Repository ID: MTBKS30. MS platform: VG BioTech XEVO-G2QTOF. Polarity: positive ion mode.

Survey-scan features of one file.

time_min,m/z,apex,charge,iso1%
0.25,97.968,6.7e1,-,-
0.31,141.959,4.0e1,-,-
0.43,97.967,5.9e1,-,-
0.65,97.970,3.8e1,-,-
0.96,84.045,3.3e2,-,-
1.16,142.090,2.8e1,-,-
1.18,146.080,8.7e1,-,-
1.18,188.090,5.2e1,-,-
1.35,82.028,2.7e2,-,-
1.37,84.043,1.4e2,-,-
1.44,84.045,1.6e2,-,-
1.64,142.084,4.9e1,-,-
1.80,77.038,1.0e2,-,-
1.82,121.064,2.0e3,-,-
1.82,93.070,1.1e2,-,-
2.02,157.074,2.7e2,-,-
2.07,119.048,3.3e2,-,-
2.19,145.031,6.8e1,-,-
2.55,660.161,2.5e2,-,-
2.68,177.054,7.5e2,-,-
2.68,265.153,6.8e2,-,-
2.68,145.028,5.2e2,-,-
2.84,91.056,4.5e1,-,-
3.10,163.038,2.8e3,-,-
3.12,89.038,1.3e2,-,-
3.15,475.256,1.6e3,-,-
3.15,165.055,4.6e2,-,-
3.16,457.225,8.4e1,-,-
3.38,263.140,1.2e2,-,-
3.38,139.073,7.1e1,-,-
3.40,167.069,6.1e1,-,-
3.40,589.259,3.2e1,-,-
3.41,608.284,2.6e2,-,-
3.41,283.166,1.5e2,-,-
3.42,607.286,1.4e2,-,-
3.44,588.257,1.2e2,-,-
3.90,229.049,2.0e2,-,-
3.91,303.051,3.7e3,1,21
3.91,121.029,7.0e1,-,-
3.93,165.020,1.4e2,-,-
